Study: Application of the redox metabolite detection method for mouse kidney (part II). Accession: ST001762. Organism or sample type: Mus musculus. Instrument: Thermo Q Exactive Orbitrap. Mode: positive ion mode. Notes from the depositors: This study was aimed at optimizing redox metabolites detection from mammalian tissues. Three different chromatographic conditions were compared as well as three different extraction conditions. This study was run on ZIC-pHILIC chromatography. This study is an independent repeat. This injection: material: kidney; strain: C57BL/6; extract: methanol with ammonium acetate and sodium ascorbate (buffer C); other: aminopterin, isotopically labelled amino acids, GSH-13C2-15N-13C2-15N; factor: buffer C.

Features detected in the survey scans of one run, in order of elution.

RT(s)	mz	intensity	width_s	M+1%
316	129.091	5.6e4	7	-
316	573.492	5.3e4	9	-
317	432.056	1.8e5	16	-
317	247.092	1.2e5	40	-
317	409.183	1.2e5	191	-
317	159.020	1.1e5	10	-
317	196.984	7.8e4	9	-
319	311.040	7.3e5	22	13
319	202.992	8.8e4	13	-
319	260.149	7.9e4	18	-
319	120.089	7.3e4	24	-
319	576.410	6.9e4	38	-
319	101.060	6.8e4	31	-
319	118.068	6.1e4	15	-
320	296.063	2.8e5	22	-
320	320.207	1.3e5	24	-
320	197.078	1.1e5	12	-
320	236.150	9.8e4	13	-
320	127.075	6.7e4	16	-
320	336.311	6.3e4	24	-
321	181.010	3.2e5	21	-
321	192.138	8.1e4	33	-
321	250.188	6.4e4	40	-
321	159.033	6.2e4	10	-
323	200.128	2.4e5	25	-
323	244.111	1.6e5	19	-
323	178.086	1.6e5	22	-
323	241.112	9.3e4	15	-
323	335.006	9.0e4	13	-
323	175.999	8.3e4	27	-
323	307.151	6.7e4	18	-
323	312.362	6.1e4	19	-
323	394.353	5.6e4	18	-
324	173.092	6.1e5	22	-
324	397.159	8.5e4	16	-
324	215.158	7.7e4	90	-
324	234.134	6.0e4	10	-
324	465.377	5.7e4	9	-
326	160.025	2.9e5	30	-
326	415.043	1.1e5	160	-
326	117.139	8.7e4	25	-
326	437.345	8.7e4	38	-
326	156.138	6.8e4	21	-
326	169.122	6.1e4	21	-
326	124.036	6.1e4	13	-
327	144.096	1.5e5	9	-
327	275.157	1.3e5	15	-
327	457.080	8.4e4	12	-
327	341.156	5.3e4	6	-
329	306.061	2.4e5	21	-
329	136.105	6.8e4	37	-
329	160.120	6.3e4	34	-
330	256.097	1.8e5	19	23
330	146.106	1.2e5	18	-
330	198.124	7.1e4	19	-
330	244.129	5.9e4	13	-
330	140.013	5.5e4	9	-
330	233.174	5.5e4	18	-
332	353.107	9.0e4	7	-
332	292.007	7.3e4	9	-
332	358.201	5.3e4	10	-
333	261.121	1.9e5	21	-
333	287.196	7.3e4	12	-
333	285.200	6.6e4	30	-
333	521.381	5.8e4	12	-
335	298.114	6.9e5	16	13
335	212.113	5.7e5	21	-
335	132.097	1.2e5	15	-
335	399.019	8.1e4	16	-
335	122.069	8.0e4	13	-
335	233.042	5.9e4	7	-
335	316.188	5.2e4	7	-
336	321.042	6.6e5	15	-
336	442.209	2.0e5	12	-
336	320.045	1.6e5	15	-
336	281.086	9.0e4	13	-
336	250.051	7.9e4	37	-
336	370.233	7.9e4	13	-
338	219.170	3.4e5	12	-
338	419.133	2.7e5	10	-
338	344.118	2.0e5	16	-
338	414.177	1.6e5	16	-
338	247.042	8.8e4	16	-
338	264.170	8.7e4	18	-
338	331.057	8.1e4	21	-
338	176.066	6.4e4	19	-
338	144.056	6.0e4	18	-
338	684.202	5.6e4	15	-
338	558.220	5.4e4	7	-
339	259.103	2.2e5	21	-
339	316.086	1.7e5	19	-
339	226.118	1.2e5	27	-
341	162.067	4.4e5	28	-
341	200.032	7.0e4	13	-
342	195.038	1.6e5	18	-
342	175.054	1.4e5	37	-
342	180.110	1.2e5	24	-
342	149.013	1.1e5	21	-
342	115.123	8.6e4	104	-
342	269.124	7.7e4	27	-
344	152.071	1.4e5	13	-
344	230.175	5.4e4	15	-
344	139.075	5.2e4	25	-
345	138.043	6.7e5	9	-
345	452.139	2.8e5	19	-
345	204.202	1.3e5	10	-
345	127.039	7.6e4	24	-
345	222.014	7.5e4	7	-
347	205.119	3.5e5	19	-
347	151.144	1.7e5	12	-
347	351.095	1.1e5	12	-
347	86.060	1.0e5	19	-
347	176.038	9.1e4	16	-
347	322.295	7.4e4	34	-
348	162.022	2.2e5	19	-
348	542.116	1.5e5	16	-
348	165.084	9.1e4	7	-
350	271.140	4.6e5	37	-
350	357.188	3.4e5	25	-
350	162.066	1.9e5	15	-
350	813.684	1.9e5	13	-
350	194.085	1.9e5	18	-
350	205.082	1.4e5	58	-
350	443.082	1.2e5	16	-
351	342.177	5.8e5	21	-
351	206.040	4.9e5	25	-
351	119.085	4.9e5	24	-
351	373.062	4.7e5	24	37
351	463.118	2.7e5	19	-
351	577.125	2.0e5	22	-
351	190.082	1.8e5	12	-
351	376.048	1.3e5	10	-
353	173.056	6.7e5	35	-
353	202.119	6.3e5	21	-
353	85.028	5.7e5	19	-
353	144.065	3.6e5	29	-
353	218.113	3.2e5	56	-
353	112.050	3.2e5	18	-
353	137.053	2.9e5	19	-
353	102.091	1.8e5	19	-
353	158.045	1.7e5	12	-
353	139.052	1.4e5	6	-
353	131.162	1.3e5	15	-
353	85.027	1.2e5	22	-
353	183.078	1.2e5	33	-
353	239.149	1.1e5	15	-
354	137.040	7.3e5	16	-
354	186.112	6.1e5	15	-
354	163.073	4.9e5	24	-
354	269.076	2.9e5	10	-
354	395.044	2.0e5	19	-
354	139.112	1.6e5	12	-
356	205.121	4.8e5	18	-
357	130.086	5.8e5	32	-
357	418.120	2.6e5	21	-
357	313.143	2.2e5	21	-
358	270.085	7.4e5	22	-
358	313.052	5.2e5	24	-
358	106.086	3.1e5	19	-
358	474.121	3.0e5	15	-
358	505.079	2.4e5	15	-
358	369.428	2.2e5	18	-
358	292.066	2.1e5	34	-
358	223.165	1.9e5	7	-
358	172.153	1.7e5	13	-
360	309.042	5.7e5	32	-
360	233.113	3.1e5	19	-
360	316.151	1.5e5	24	-
360	292.048	1.4e5	19	-
360	408.149	1.4e5	10	-
361	219.097	7.0e5	9	-
361	257.147	5.2e5	12	-
361	372.151	3.9e5	34	-
361	362.217	3.2e5	7	-
361	119.035	2.8e5	22	-
363	267.134	3.9e5	12	-
363	176.139	3.4e5	19	-
363	205.064	2.6e5	18	-
364	137.040	7.1e5	15	-
364	140.068	3.8e5	15	-
364	400.183	3.6e5	13	-
364	287.160	2.5e5	10	-
364	735.572	2.0e5	16	-
364	92.110	1.9e5	18	-
364	91.769	1.3e5	21	-
366	310.059	5.3e5	21	-
366	141.066	4.1e5	10	-
366	246.108	4.0e5	10	-
366	191.175	3.3e5	18	-
366	285.083	2.6e5	15	-
366	353.120	2.5e5	12	-
366	171.138	2.3e5	88	-
366	195.102	2.1e5	105	-
367	102.128	2.7e5	15	-
367	462.147	2.3e5	384	-
367	136.022	2.2e5	258	-
367	199.169	1.9e5	221	-
369	102.055	5.0e5	9	-
369	331.002	3.8e5	369	-
369	193.054	3.4e5	15	-
